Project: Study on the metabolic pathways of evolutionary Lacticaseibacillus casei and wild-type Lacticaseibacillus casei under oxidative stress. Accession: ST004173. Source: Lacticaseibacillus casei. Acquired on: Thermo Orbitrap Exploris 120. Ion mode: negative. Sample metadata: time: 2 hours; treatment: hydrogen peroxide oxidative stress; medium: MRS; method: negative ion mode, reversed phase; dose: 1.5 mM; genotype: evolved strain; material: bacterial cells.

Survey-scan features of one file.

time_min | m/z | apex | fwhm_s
5.56 | 745.076 | 1.1e6 | 4
5.56 | 285.112 | 7.5e5 | 2
5.56 | 374.000 | 7.0e5 | 2
5.56 | 349.060 | 6.7e5 | 2
5.56 | 249.135 | 6.4e5 | 2
5.57 | 597.133 | 1.0e6 | 2
5.57 | 295.737 | 8.4e5 | 47
5.57 | 100.936 | 7.0e5 | 3
5.59 | 355.249 | 2.8e6 | 5
5.60 | 809.089 | 3.1e6 | 4
5.60 | 709.164 | 1.8e6 | 3
5.60 | 781.094 | 8.4e5 | 4
5.61 | 119.908 | 4.2e5 | 14
5.61 | 116.932 | 8.5e5 | 2
5.63 | 661.146 | 1.2e6 | 2
5.63 | 761.072 | 6.1e5 | 2
5.64 | 845.106 | 7.6e5 | 9
5.66 | 825.083 | 1.1e6 | 3
5.66 | 725.158 | 7.8e5 | 3
5.68 | 937.114 | 3.5e6 | 11
5.68 | 909.119 | 7.8e5 | 10
5.69 | 128.035 | 8.0e5 | 6
5.70 | 889.096 | 1.3e6 | 3
5.70 | 789.171 | 5.1e5 | 3
5.70 | 338.761 | 4.2e5 | 64
5.71 | 239.068 | 1.3e6 | 3
5.71 | 973.132 | 6.1e5 | 5
5.71 | 691.490 | 4.3e5 | 99
5.72 | 553.315 | 2.3e6 | 63
5.72 | 312.226 | 5.5e5 | 4
5.73 | 293.212 | 2.3e6 | 3
5.73 | 953.109 | 1.1e6 | 2
5.73 | 853.183 | 5.6e5 | 2
5.73 | 87.009 | 1.5e6 | 10
5.74 | 311.223 | 2.1e6 | 5
5.75 | 116.921 | 9.4e5 | 5
5.76 | 773.176 | 1.7e6 | 7
5.76 | 283.170 | 7.1e5 | 2
5.76 | 118.933 | 5.1e5 | 28
5.76 | 763.148 | 4.8e5 | 5
5.76 | 116.921 | 1.1e6 | 9
5.77 | 257.847 | 4.2e5 | 108
5.77 | 446.084 | 4.1e5 | 5
5.78 | 339.254 | 2.7e6 | 3
5.78 | 155.866 | 1.1e6 | 84
5.78 | 401.150 | 4.3e5 | 5
5.78 | 383.280 | 2.1e6 | 2
5.78 | 442.090 | 1.4e6 | 5
5.78 | 427.307 | 1.3e6 | 3
5.78 | 725.158 | 5.6e5 | 4
5.78 | 515.359 | 4.1e5 | 3
5.79 | 381.174 | 2.2e6 | 5
5.79 | 837.188 | 1.9e6 | 5
5.79 | 205.840 | 8.1e5 | 22
5.79 | 207.837 | 7.6e5 | 6
5.79 | 190.929 | 7.5e5 | 55
5.79 | 471.333 | 6.8e5 | 4
5.79 | 402.145 | 5.5e5 | 4
5.79 | 410.177 | 5.1e5 | 7
5.79 | 827.159 | 4.7e5 | 5
5.79 | 193.816 | 1.5e6 | 50
5.79 | 400.148 | 1.4e6 | 5
5.79 | 355.228 | 1.3e6 | 2
5.79 | 554.319 | 7.6e5 | 55
5.80 | 182.989 | 1.0e6 | 108
5.80 | 233.155 | 3.5e6 | 2
5.80 | 98.939 | 2.5e6 | 12
5.80 | 602.483 | 1.3e6 | 131
5.81 | 901.201 | 1.7e6 | 5
5.81 | 725.397 | 8.3e5 | 2
5.81 | 243.197 | 1.2e6 | 2
5.81 | 889.096 | 6.2e5 | 4
5.81 | 357.265 | 5.8e5 | 4
5.81 | 891.172 | 5.1e5 | 5
5.81 | 789.171 | 4.8e5 | 3
5.81 | 146.939 | 4.7e5 | 63
5.82 | 128.035 | 7.6e5 | 3
5.84 | 965.213 | 1.4e6 | 5
5.84 | 955.184 | 4.6e5 | 5
5.84 | 293.179 | 2.2e6 | 20
5.84 | 953.109 | 8.8e5 | 4
5.86 | 748.523 | 5.5e5 | 115
5.87 | 297.244 | 8.6e5 | 5
5.87 | 457.212 | 8.1e5 | 2
5.87 | 536.072 | 4.2e5 | 2
5.87 | 574.045 | 4.6e5 | 2
5.87 | 393.196 | 4.1e5 | 2
5.88 | 98.939 | 2.1e6 | 2
5.88 | 118.927 | 1.1e6 | 4
5.89 | 497.278 | 5.1e5 | 4
5.89 | 87.009 | 1.3e6 | 5
5.90 | 384.182 | 4.3e5 | 2
5.94 | 118.927 | 1.2e6 | 3
5.94 | 313.239 | 8.3e5 | 4
5.95 | 314.140 | 8.8e5 | 3
5.96 | 269.212 | 1.1e6 | 2
5.97 | 87.009 | 1.3e6 | 11
5.98 | 128.010 | 5.2e5 | 23
5.98 | 295.228 | 5.1e5 | 4
5.98 | 327.180 | 5.0e5 | 25
6.02 | 747.519 | 1.2e6 | 123
6.02 | 509.289 | 7.7e5 | 72
6.02 | 98.939 | 3.4e6 | 4
6.02 | 473.283 | 1.9e6 | 21
6.02 | 690.509 | 8.1e5 | 104
6.02 | 409.311 | 5.7e5 | 1
6.03 | 196.811 | 5.9e5 | 25
6.03 | 173.926 | 4.2e5 | 14
6.03 | 145.924 | 3.5e6 | 36
6.03 | 98.939 | 3.4e6 | 1
6.03 | 128.929 | 5.9e5 | 26
6.03 | 162.839 | 5.0e5 | 53
6.03 | 163.898 | 4.8e5 | 6
6.04 | 118.927 | 1.1e6 | 2
6.06 | 128.035 | 7.0e5 | 10
6.06 | 113.024 | 4.6e5 | 25
6.06 | 436.067 | 7.7e5 | 2
6.06 | 472.044 | 6.0e5 | 3
6.06 | 537.329 | 5.7e5 | 4
6.06 | 411.127 | 4.4e5 | 2
6.07 | 118.927 | 1.0e6 | 1
6.09 | 102.932 | 1.5e6 | 5
6.09 | 337.143 | 6.8e5 | 2
6.09 | 347.171 | 1.7e6 | 2
6.09 | 118.927 | 1.1e6 | 2
6.11 | 116.922 | 9.4e5 | 1
6.11 | 297.186 | 5.0e5 | 2
6.13 | 100.930 | 4.7e5 | 2
6.14 | 356.187 | 5.1e5 | 2
6.15 | 249.150 | 1.3e6 | 2
6.15 | 87.009 | 1.1e6 | 12
6.15 | 118.927 | 9.4e5 | 3
6.15 | 201.802 | 2.7e6 | 58
6.15 | 198.809 | 6.6e5 | 46
6.15 | 160.842 | 5.5e5 | 46
6.15 | 412.343 | 4.8e5 | 2
6.16 | 98.939 | 2.7e6 | 7
6.16 | 367.247 | 1.6e6 | 2
6.16 | 399.184 | 1.6e6 | 2
6.16 | 335.236 | 8.2e5 | 2
6.16 | 435.234 | 4.9e5 | 2
6.16 | 418.159 | 4.8e5 | 2
6.16 | 460.101 | 4.6e5 | 2
6.16 | 447.190 | 4.5e5 | 3
6.17 | 380.281 | 5.0e5 | 3
6.18 | 333.220 | 6.8e5 | 2
6.19 | 371.223 | 6.8e5 | 2
6.19 | 118.927 | 1.0e6 | 4
6.20 | 75.009 | 1.2e6 | 4
6.20 | 563.344 | 9.2e5 | 3
6.21 | 174.887 | 5.7e5 | 100
6.22 | 337.187 | 8.7e5 | 2
6.23 | 98.939 | 2.9e6 | 5
6.24 | 118.927 | 1.1e6 | 4
6.25 | 145.924 | 3.3e6 | 4
6.28 | 100.930 | 4.4e5 | 2
6.28 | 102.932 | 1.6e6 | 10
6.29 | 118.927 | 1.1e6 | 3
6.30 | 145.924 | 3.3e6 | 4
6.32 | 116.921 | 1.4e6 | 4
6.32 | 75.009 | 9.8e5 | 1
6.33 | 98.939 | 3.2e6 | 6
6.33 | 295.228 | 7.3e5 | 3
6.34 | 98.939 | 3.2e6 | 2
6.34 | 715.629 | 4.5e5 | 40
6.35 | 118.927 | 1.0e6 | 2
6.35 | 271.228 | 5.8e5 | 2
6.35 | 75.009 | 1.1e6 | 2
6.36 | 397.169 | 5.9e5 | 3
6.36 | 328.156 | 5.8e5 | 3
6.38 | 116.921 | 1.5e6 | 4
6.38 | 75.009 | 1.0e6 | 9
6.39 | 118.927 | 1.1e6 | 3
6.39 | 128.010 | 6.7e5 | 25
6.39 | 370.202 | 6.0e5 | 2
6.39 | 102.938 | 4.5e5 | 6
6.41 | 118.927 | 9.7e5 | 2
6.41 | 98.939 | 3.3e6 | 4
6.44 | 98.939 | 3.5e6 | 2
6.44 | 100.930 | 4.8e5 | 6
6.46 | 118.927 | 1.1e6 | 2
6.46 | 87.009 | 9.2e5 | 6
6.47 | 98.939 | 3.5e6 | 1
6.47 | 297.244 | 7.9e5 | 3
6.47 | 102.938 | 4.7e5 | 5
6.48 | 431.259 | 4.3e5 | 3
6.49 | 102.932 | 2.0e6 | 2
6.49 | 100.929 | 4.3e5 | 2
6.50 | 100.930 | 5.2e5 | 8
6.50 | 377.143 | 5.0e5 | 3
6.51 | 116.921 | 1.7e6 | 2
6.51 | 305.198 | 1.4e6 | 2
6.51 | 341.174 | 1.2e6 | 2
6.51 | 118.927 | 1.1e6 | 3
6.51 | 417.123 | 4.2e5 | 3
6.52 | 353.174 | 2.6e6 | 2
6.52 | 317.198 | 1.6e6 | 2
6.53 | 118.927 | 1.1e6 | 2
6.53 | 128.010 | 7.5e5 | 8
6.56 | 128.010 | 6.9e5 | 3
